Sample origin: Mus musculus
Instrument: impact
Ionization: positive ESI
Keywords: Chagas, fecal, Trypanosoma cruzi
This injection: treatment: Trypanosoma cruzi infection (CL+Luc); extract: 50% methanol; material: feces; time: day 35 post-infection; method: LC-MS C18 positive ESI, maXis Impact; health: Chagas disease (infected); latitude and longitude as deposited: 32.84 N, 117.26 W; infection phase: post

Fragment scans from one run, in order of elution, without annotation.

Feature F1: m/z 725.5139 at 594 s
productMz = [99.086,115.081,117.096,133.090,157.127,175.137,177.119,233.179,447.296,505.331,563.375,621.420,679.461,721.810,722.146,722.479,722.816,723.482]
rel_int = [480,396,884,635,539,999,437,622,491,513,413,342,368,732,877,722,423,337]

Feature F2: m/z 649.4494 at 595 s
productMz = [117.096,175.138,313.200,381.240,389.254,391.233,409.271,410.258,439.282,447.294,449.275,468.302,497.321,505.336,526.344,563.377,621.420,623.400]
rel_int = [652,497,412,359,796,465,368,498,579,999,465,518,445,808,357,706,712,525]

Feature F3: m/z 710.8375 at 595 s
productMz = [87.050,99.086,115.080,117.096,133.091,157.127,175.137,233.178,417.267,447.292,477.304,651.431,695.454,707.137,707.470,707.806,708.142,708.470]
rel_int = [359,380,441,985,480,500,930,444,317,349,346,386,351,325,999,814,433,345]

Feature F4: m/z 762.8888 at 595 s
productMz = [117.096,175.138,186.128,233.178,380.249,389.254,409.269,438.289,447.294,467.312,496.333,505.337,525.353,554.374,563.379,621.419,679.463,737.503]
rel_int = [999,838,478,526,515,674,745,968,852,953,958,866,713,470,840,868,796,903]

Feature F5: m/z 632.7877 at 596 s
productMz = [117.096,133.090,157.127,175.137,233.178,331.212,388.246,389.252,405.247,446.290,447.295,463.290,475.308,505.335,521.331,563.378,579.371,621.419]
rel_int = [779,368,378,465,353,303,310,886,543,434,999,531,322,813,330,805,397,718]

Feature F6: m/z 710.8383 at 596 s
productMz = [89.066,99.086,115.081,117.096,133.090,157.126,175.137,233.178,389.247,419.264,447.291,505.333,563.374,621.417,679.458,707.138,707.469,707.805]
rel_int = [338,608,423,999,497,553,825,493,355,323,532,519,432,359,497,437,884,721]

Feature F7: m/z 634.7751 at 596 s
productMz = [117.096,175.137,313.203,388.245,389.254,405.246,417.267,438.289,446.286,447.293,463.291,475.309,504.329,505.335,563.378,579.373,621.419,631.664]
rel_int = [752,602,384,441,865,489,443,345,508,999,440,431,422,724,722,436,679,432]

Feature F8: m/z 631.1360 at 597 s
productMz = [117.096,175.137,313.201,371.244,388.245,389.252,405.249,409.272,417.266,446.286,447.294,463.289,475.308,505.336,521.332,563.377,579.372,621.420]
rel_int = [722,484,313,259,265,818,373,285,320,398,999,354,367,834,308,670,487,520]

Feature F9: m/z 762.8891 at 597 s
productMz = [117.096,175.137,233.179,380.249,389.254,409.269,438.288,447.294,467.311,496.331,505.336,525.353,554.373,563.377,621.419,679.459,737.502,761.179]
rel_int = [920,999,575,619,639,799,893,901,912,794,880,844,530,718,754,888,931,584]

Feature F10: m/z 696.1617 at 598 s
productMz = [87.049,89.065,99.086,115.080,117.096,133.091,157.127,175.137,233.179,389.252,447.293,463.290,505.336,563.374,679.461,692.796,693.128,693.460]
rel_int = [380,346,539,373,999,496,460,599,364,402,487,310,409,325,343,556,760,335]

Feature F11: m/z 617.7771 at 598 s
productMz = [99.085,117.096,157.125,175.136,313.201,389.253,395.254,419.264,424.273,447.295,448.299,453.300,477.304,505.335,535.348,563.378,593.388,614.745]
rel_int = [290,776,295,465,331,675,368,484,378,999,262,390,461,746,344,579,584,346]

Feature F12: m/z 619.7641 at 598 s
productMz = [117.096,175.137,313.202,361.224,380.250,389.253,395.253,409.271,419.262,424.276,447.294,453.297,477.306,482.315,505.335,535.347,563.376,593.386]
rel_int = [638,280,336,324,288,791,377,297,461,448,999,457,376,314,739,362,591,354]

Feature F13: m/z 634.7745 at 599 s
productMz = [117.095,133.091,175.137,313.203,331.210,388.246,389.254,405.247,409.268,417.266,446.291,447.294,463.288,504.329,505.335,521.329,563.377,621.420]
rel_int = [505,339,415,331,326,316,852,460,336,436,498,999,384,319,729,310,550,543]

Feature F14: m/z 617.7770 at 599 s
productMz = [117.096,157.127,175.138,233.178,331.212,361.224,389.254,395.254,419.263,424.274,447.295,453.298,477.304,482.318,505.334,535.346,563.376,593.388]
rel_int = [636,291,544,287,361,394,677,295,598,408,999,385,506,324,716,406,649,422]

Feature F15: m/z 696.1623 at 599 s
productMz = [99.086,115.081,117.096,133.091,157.127,175.137,233.178,389.253,447.295,505.338,563.378,595.369,621.421,653.409,679.461,692.460,692.796,693.130]
rel_int = [352,406,999,490,517,930,460,636,799,740,628,339,515,374,590,377,654,566]

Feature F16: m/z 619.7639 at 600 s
productMz = [117.096,175.137,313.203,331.212,361.224,389.254,409.269,419.262,424.275,447.296,453.295,477.304,482.317,505.336,511.339,535.345,563.377,593.387]
rel_int = [753,387,462,428,434,891,379,538,474,999,448,424,375,885,376,378,701,480]

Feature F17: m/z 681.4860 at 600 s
productMz = [87.050,115.080,117.096,133.090,157.128,175.138,389.251,433.279,447.295,505.335,563.373,607.406,621.423,678.121,678.454,678.789,679.195,679.454]
rel_int = [391,491,999,600,499,926,560,370,683,602,521,369,544,519,823,439,458,831]

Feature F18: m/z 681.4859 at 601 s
productMz = [99.086,115.081,117.096,133.091,157.126,175.138,233.178,389.253,435.257,447.296,461.295,505.336,563.378,621.420,667.425,678.123,678.455,679.458]
rel_int = [603,459,999,466,504,915,403,645,423,884,439,738,752,588,417,473,509,861]

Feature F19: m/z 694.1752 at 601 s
productMz = [99.086,117.096,133.090,157.127,175.137,233.179,363.202,389.255,421.243,447.296,483.308,505.336,563.378,621.421,653.410,679.460,692.126,692.460]
rel_int = [188,472,200,226,399,210,189,366,190,461,209,390,333,343,215,335,841,999]

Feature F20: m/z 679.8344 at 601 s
productMz = [117.096,133.091,157.127,175.137,233.178,389.254,432.273,447.293,461.292,490.318,505.338,519.336,563.376,621.421,667.424,677.450,677.784,678.119]
rel_int = [858,438,386,838,404,648,348,737,373,346,690,356,590,655,403,879,999,824]

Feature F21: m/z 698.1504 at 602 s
productMz = [117.096,175.138,186.129,363.200,380.248,389.253,396.243,409.269,425.263,438.291,447.295,454.287,483.306,505.336,563.380,621.421,653.415,679.462]
rel_int = [897,603,441,522,432,845,455,463,439,484,999,548,607,943,730,892,510,904]

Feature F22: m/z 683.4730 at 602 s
productMz = [115.081,117.096,133.091,175.138,389.254,403.254,409.273,432.272,433.278,447.296,461.294,490.314,505.336,519.335,563.378,621.418,667.428,679.460]
rel_int = [457,737,500,585,756,476,374,635,395,999,643,397,836,460,709,641,443,668]

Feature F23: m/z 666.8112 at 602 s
productMz = [87.050,99.086,115.082,117.096,157.127,175.137,233.179,389.254,419.264,447.296,505.339,563.379,593.391,621.419,623.402,663.447,663.779,664.116]
rel_int = [350,404,380,999,414,653,333,453,375,557,500,506,361,457,309,844,480,314]

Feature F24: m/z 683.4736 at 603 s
productMz = [117.096,133.090,175.138,377.217,389.255,403.253,409.269,432.272,438.292,447.294,461.295,490.314,505.338,519.334,563.379,621.419,667.428,679.461]
rel_int = [943,496,590,475,929,545,485,541,436,999,613,640,853,453,856,834,506,720]

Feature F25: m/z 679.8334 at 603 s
productMz = [99.086,117.096,175.137,233.179,377.217,389.254,403.252,432.273,447.295,461.294,490.315,505.337,563.377,621.420,667.426,677.449,677.784,678.118]
rel_int = [215,574,393,232,223,391,224,294,524,218,232,413,364,405,316,965,999,666]

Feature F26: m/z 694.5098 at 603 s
productMz = [117.096,175.138,233.179,389.254,409.272,421.245,447.294,483.306,505.336,563.379,621.418,653.414,668.451,668.786,679.460,692.125,692.459,692.794]
rel_int = [308,200,133,293,132,126,307,144,287,265,211,129,208,151,245,878,999,617]

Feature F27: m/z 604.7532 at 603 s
productMz = [117.096,175.138,313.200,373.242,375.237,389.254,402.260,431.280,433.278,438.293,447.296,460.305,489.321,491.320,505.335,518.347,549.364,563.378]
rel_int = [656,286,269,280,435,999,418,492,606,357,859,388,288,508,692,228,367,561]

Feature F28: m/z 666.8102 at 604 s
productMz = [99.086,117.096,157.126,175.137,186.129,233.179,389.253,391.234,447.295,449.275,468.301,505.336,507.316,563.377,565.356,621.418,623.400,663.446]
rel_int = [402,990,483,798,367,515,668,500,999,414,391,890,430,689,385,685,431,839]

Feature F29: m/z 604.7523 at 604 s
productMz = [117.096,175.138,373.240,375.237,389.255,402.263,409.269,431.286,433.278,438.290,447.295,460.301,489.320,491.320,505.335,549.361,563.376,604.744]
rel_int = [34,19,23,27,45,25,19,28,33,19,63,24,18,30,55,33,32,999]

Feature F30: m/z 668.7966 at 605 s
productMz = [117.096,175.137,233.179,380.249,381.241,389.253,409.270,410.262,439.283,447.295,449.273,467.309,468.302,497.322,505.337,563.376,621.418,623.401]
rel_int = [845,643,429,359,382,719,430,521,625,999,449,381,504,517,768,805,622,392]

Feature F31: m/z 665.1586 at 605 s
productMz = [117.096,157.127,175.138,389.253,439.282,447.295,449.274,468.303,497.323,505.334,563.379,621.419,623.398,662.774,662.949,663.107,663.201,663.446]
rel_int = [677,329,550,474,359,673,367,376,330,590,471,488,334,762,359,904,583,999]

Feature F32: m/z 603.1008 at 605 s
productMz = [117.095,175.137,373.243,375.238,380.247,389.254,402.262,409.271,431.280,433.278,438.290,447.293,460.304,489.327,491.322,505.337,549.361,563.377]
rel_int = [342,497,335,354,312,661,352,333,473,643,367,999,363,319,502,784,518,696]

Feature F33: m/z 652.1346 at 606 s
productMz = [99.086,117.096,157.127,175.137,233.179,347.208,388.245,389.253,405.246,446.288,447.295,463.290,505.336,521.334,563.376,579.370,621.418,637.415]
rel_int = [397,999,563,717,396,417,399,845,432,410,932,527,996,493,666,448,714,661]

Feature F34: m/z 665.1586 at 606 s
productMz = [117.096,175.137,389.254,391.233,410.260,439.282,447.295,468.302,505.336,563.378,565.357,621.418,623.398,662.773,662.946,663.107,663.200,663.444]
rel_int = [409,350,444,218,265,310,487,309,394,408,224,349,278,769,241,999,398,849]

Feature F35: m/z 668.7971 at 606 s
productMz = [117.096,175.138,380.249,381.239,389.253,391.232,409.270,410.261,438.292,439.281,447.295,468.302,497.321,505.336,526.344,563.376,621.421,623.400]
rel_int = [581,377,339,385,681,359,314,507,380,483,999,365,334,630,395,598,520,414]

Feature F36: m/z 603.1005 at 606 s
productMz = [117.096,175.136,313.202,331.212,373.239,375.237,380.252,389.253,402.260,409.274,433.279,438.292,447.295,460.305,491.319,505.336,549.364,563.380]
rel_int = [500,322,305,307,291,382,283,638,374,284,432,311,999,387,495,610,449,489]

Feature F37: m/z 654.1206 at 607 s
productMz = [117.096,175.138,380.248,388.247,389.253,405.248,417.267,438.291,446.286,447.294,463.290,475.309,504.329,505.336,563.378,579.373,621.419,637.414]
rel_int = [731,541,454,428,784,563,542,445,627,999,486,614,518,990,724,435,666,523]

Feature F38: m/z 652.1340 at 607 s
productMz = [117.096,157.126,175.138,233.179,313.203,389.253,405.249,417.267,446.289,447.294,463.289,475.307,505.337,521.330,563.377,579.373,621.419,637.415]
rel_int = [956,353,519,368,364,861,549,351,437,886,519,476,999,528,840,450,820,624]

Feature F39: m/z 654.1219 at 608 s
productMz = [117.097,175.137,380.249,388.249,389.252,405.248,417.266,438.292,446.288,447.295,463.289,475.309,504.330,505.337,563.377,579.374,621.419,637.414]
rel_int = [801,538,385,429,822,623,595,404,691,999,420,508,440,812,723,383,748,555]

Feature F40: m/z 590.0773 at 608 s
productMz = [117.096,175.138,313.202,331.211,351.228,380.250,389.253,409.270,438.292,447.295,448.301,467.311,496.333,505.337,525.353,563.379,587.549,588.555]
rel_int = [351,286,349,365,250,362,809,459,319,999,272,322,301,813,262,711,924,424]

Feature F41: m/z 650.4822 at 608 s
productMz = [117.096,175.137,388.246,389.253,405.249,417.267,446.289,447.295,463.290,475.308,504.332,505.336,521.330,563.378,579.371,621.419,637.413,648.099]
rel_int = [797,521,360,703,543,402,435,999,476,398,408,816,365,719,381,667,508,364]

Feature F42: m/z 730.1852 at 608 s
productMz = [87.050,99.086,115.081,117.096,133.090,157.127,175.137,233.178,389.251,447.286,505.331,563.374,621.417,679.460,726.479,726.818,727.153,727.489]
rel_int = [393,452,461,970,373,600,999,407,394,518,553,546,519,429,544,827,615,395]

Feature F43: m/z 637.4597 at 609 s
productMz = [117.096,175.137,331.213,361.223,389.254,419.263,424.273,447.296,453.295,477.303,505.337,535.346,563.377,593.390,621.421,634.920,635.168,635.418]
rel_int = [999,515,426,519,867,626,550,950,492,672,811,454,655,598,685,445,624,387]

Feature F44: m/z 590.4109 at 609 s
productMz = [117.096,175.137,313.203,331.212,380.252,389.254,409.270,438.290,447.295,467.311,496.331,505.334,506.341,563.378,564.381,587.551,588.550,590.403]
rel_int = [37,21,28,23,25,58,25,33,71,31,25,61,20,58,19,47,28,999]

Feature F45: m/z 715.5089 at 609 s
productMz = [87.050,99.086,115.080,117.096,133.091,157.127,175.137,233.179,389.253,447.294,505.339,563.376,621.419,679.463,711.805,712.143,712.474,712.812]
rel_int = [361,418,483,997,488,582,999,494,421,533,480,516,373,420,467,974,814,504]

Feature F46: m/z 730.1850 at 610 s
productMz = [99.086,115.081,117.096,133.092,157.127,175.137,233.179,389.252,447.291,505.331,563.374,621.416,639.395,679.459,697.434,726.479,726.817,727.152]
rel_int = [427,395,999,363,490,830,401,599,719,667,662,537,299,504,318,551,679,504]

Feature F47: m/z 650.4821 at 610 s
productMz = [117.096,175.138,380.250,388.246,389.253,405.250,409.270,417.266,446.288,447.295,463.290,505.337,563.378,621.421,637.416,648.101,648.433,648.766]
rel_int = [646,549,385,441,806,492,363,396,426,999,440,776,642,646,452,650,911,546]

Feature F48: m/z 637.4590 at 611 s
productMz = [117.096,175.137,361.222,389.254,395.255,409.271,419.264,424.275,447.294,453.294,477.305,482.318,505.336,535.349,563.378,593.387,621.421,635.167]
rel_int = [704,558,393,748,394,378,600,439,999,452,519,382,802,508,735,552,786,464]

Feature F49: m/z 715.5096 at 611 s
productMz = [99.086,115.081,117.096,133.092,157.127,175.138,233.179,389.253,447.294,505.338,563.377,621.419,653.410,679.460,711.455,711.807,712.141,712.472]
rel_int = [362,391,999,355,371,673,396,379,613,575,412,458,321,476,351,481,614,683]

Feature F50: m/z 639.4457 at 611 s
productMz = [117.097,175.138,313.202,361.222,389.255,395.256,409.271,419.266,424.273,447.295,453.297,477.306,482.317,505.337,563.378,593.389,621.422,639.436]
rel_int = [75,45,42,46,81,53,47,58,65,102,71,53,49,87,63,44,77,999]

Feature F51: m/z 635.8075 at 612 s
productMz = [117.096,175.138,361.224,380.249,389.255,395.256,419.264,424.276,447.295,453.295,477.304,482.319,505.336,511.338,535.348,563.377,593.388,621.418]
rel_int = [782,651,505,439,916,416,780,547,999,508,585,431,937,470,522,890,639,809]

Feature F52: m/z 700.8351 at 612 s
productMz = [87.049,99.086,115.081,117.096,133.091,157.127,175.137,233.180,389.255,447.294,505.338,519.337,563.377,621.420,679.462,697.469,697.802,698.465]
rel_int = [349,365,392,999,386,441,689,410,375,563,501,360,396,426,481,598,632,395]

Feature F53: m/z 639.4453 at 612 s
productMz = [117.096,175.137,361.222,380.250,389.254,395.256,409.269,419.264,424.275,447.295,453.298,477.306,482.316,505.336,535.346,563.378,593.388,621.422]
rel_int = [608,482,521,353,759,506,394,632,536,999,649,511,418,808,422,685,444,651]

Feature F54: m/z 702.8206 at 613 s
productMz = [99.086,117.096,157.127,175.138,389.254,403.252,432.273,433.280,447.296,461.293,490.314,505.336,519.335,548.355,563.379,621.417,667.429,679.460]
rel_int = [634,907,595,746,784,489,496,477,999,661,602,690,548,519,843,636,477,724]

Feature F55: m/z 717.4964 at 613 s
productMz = [117.096,133.091,157.126,175.138,380.250,389.253,409.268,425.264,447.294,454.286,483.306,505.337,512.328,541.345,563.379,621.418,653.410,679.462]
rel_int = [751,434,418,609,418,606,451,617,999,530,557,737,414,468,728,714,423,648]

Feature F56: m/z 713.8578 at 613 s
productMz = [117.096,157.126,175.137,389.253,409.270,425.264,447.295,483.306,505.336,563.379,595.368,621.421,653.408,679.461,687.801,711.470,711.807,712.140]
rel_int = [457,207,378,364,216,232,359,226,423,313,205,300,212,316,222,943,999,681]

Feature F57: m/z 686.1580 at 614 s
productMz = [87.050,99.085,117.095,157.127,175.138,233.178,389.252,447.294,477.305,505.335,563.376,621.415,679.462,681.441,682.448,682.789,683.126,683.457]
rel_int = [479,523,999,476,831,571,585,859,447,671,572,445,516,454,495,618,759,623]

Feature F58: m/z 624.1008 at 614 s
productMz = [117.096,175.137,373.242,375.238,389.254,402.263,431.281,433.279,447.294,460.303,467.314,489.324,491.321,505.336,549.360,563.379,607.401,621.419]
rel_int = [625,445,418,620,817,491,531,582,999,525,392,458,627,795,533,696,593,851]

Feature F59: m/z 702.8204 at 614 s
productMz = [117.096,175.137,186.129,374.231,389.254,403.250,432.272,438.289,447.295,461.293,490.313,505.335,519.335,548.354,563.378,621.419,667.424,679.462]
rel_int = [721,658,450,420,836,595,637,420,999,664,633,900,635,440,676,676,477,768]

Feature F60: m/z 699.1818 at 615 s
productMz = [99.085,117.096,175.137,233.178,389.252,432.271,447.295,461.292,490.315,505.336,563.376,609.384,621.418,667.425,679.459,696.795,697.130,697.465]
rel_int = [200,409,378,211,342,248,429,219,220,327,291,196,329,229,298,791,999,726]

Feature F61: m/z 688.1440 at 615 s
productMz = [115.080,117.096,157.127,175.137,389.253,409.268,410.262,439.280,447.296,468.302,497.325,505.337,526.344,563.378,621.418,623.396,679.461,681.439]
rel_int = [452,857,433,695,794,523,515,561,999,713,506,783,426,831,647,446,714,580]

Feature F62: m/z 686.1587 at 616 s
productMz = [99.086,117.096,157.127,175.138,233.178,389.252,410.260,447.294,449.275,468.302,505.335,563.377,621.419,623.400,679.458,681.442,682.792,683.127]
rel_int = [443,999,436,740,479,853,443,939,477,517,812,656,628,432,610,544,505,569]

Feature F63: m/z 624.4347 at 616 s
productMz = [117.096,175.137,313.202,375.239,389.254,402.262,431.280,433.279,438.290,447.295,460.303,489.324,491.321,505.335,549.364,563.377,607.402,621.420]
rel_int = [605,458,408,624,762,499,728,720,413,999,545,475,577,849,516,716,604,757]

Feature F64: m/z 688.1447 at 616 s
productMz = [117.096,175.137,380.247,389.253,391.232,409.269,410.261,439.279,447.295,468.302,497.322,505.337,526.343,563.377,621.420,623.398,679.461,681.442]
rel_int = [840,653,461,777,438,484,602,701,999,786,651,714,493,880,778,556,768,589]

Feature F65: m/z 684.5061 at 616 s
productMz = [117.096,175.137,380.250,389.253,410.262,439.281,447.295,468.301,497.323,505.335,563.378,621.419,623.401,679.461,681.439,682.119,682.453,682.791]
rel_int = [634,528,317,478,330,349,659,324,302,547,515,491,307,489,457,788,999,775]

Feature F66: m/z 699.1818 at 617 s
productMz = [117.096,175.137,389.253,403.252,409.271,432.272,447.295,461.292,490.313,505.336,563.377,621.418,667.425,673.124,679.460,696.796,697.130,697.466]
rel_int = [335,294,240,180,173,166,345,190,156,291,261,236,185,177,274,760,999,714]

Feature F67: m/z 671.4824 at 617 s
productMz = [99.086,115.081,117.096,157.127,175.138,233.178,347.207,389.254,405.248,447.296,463.292,475.310,504.329,505.335,563.376,621.419,637.414,668.453]
rel_int = [434,485,901,459,801,447,395,683,491,999,455,454,431,876,790,704,521,595]

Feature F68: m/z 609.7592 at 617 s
productMz = [117.096,175.137,313.202,331.212,380.248,389.254,409.270,438.293,438.793,447.295,467.312,467.811,496.332,505.337,506.342,525.352,563.379,609.750]
rel_int = [41,32,32,25,30,76,50,51,26,88,36,22,33,74,22,25,62,999]

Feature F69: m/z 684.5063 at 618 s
productMz = [117.096,175.137,233.179,389.254,409.269,410.260,439.281,447.295,468.302,497.321,505.336,563.378,621.420,679.461,681.444,682.120,682.454,682.790]
rel_int = [404,390,248,440,240,254,264,498,254,268,483,352,340,408,307,799,999,644]

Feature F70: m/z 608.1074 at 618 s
productMz = [117.096,175.138,313.203,331.214,371.243,380.249,389.253,409.272,409.773,438.290,447.295,448.297,467.313,467.810,496.330,505.337,506.342,563.378]
rel_int = [300,319,351,330,253,350,752,405,261,422,999,288,425,231,250,718,244,826]

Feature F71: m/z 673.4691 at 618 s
productMz = [117.096,175.138,380.250,388.246,389.253,405.247,409.272,417.269,438.292,446.289,447.294,475.309,504.329,505.335,563.378,621.419,637.415,673.459]
rel_int = [72,47,48,49,75,51,52,49,46,76,103,57,57,79,79,65,43,999]

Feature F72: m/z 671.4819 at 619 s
productMz = [99.086,115.080,117.096,157.127,175.137,389.254,405.249,409.270,417.265,446.291,447.295,463.290,504.329,505.336,563.378,579.372,621.421,637.415]
rel_int = [432,390,999,454,685,852,547,408,529,516,994,597,455,956,836,507,830,602]

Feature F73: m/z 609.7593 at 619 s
productMz = [117.096,175.138,313.203,331.214,371.245,380.250,389.252,409.270,438.291,447.296,467.313,467.812,496.333,505.337,506.340,525.355,563.378,564.382]
rel_int = [428,297,338,294,228,394,778,511,544,999,404,231,340,798,218,231,719,222]

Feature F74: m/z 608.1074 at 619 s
productMz = [117.097,157.109,175.138,313.202,331.212,371.243,380.250,389.255,409.271,438.291,447.296,448.298,467.312,496.333,505.337,506.343,563.379,564.383]
rel_int = [351,192,298,249,247,237,371,762,417,455,999,261,372,254,759,216,699,201]
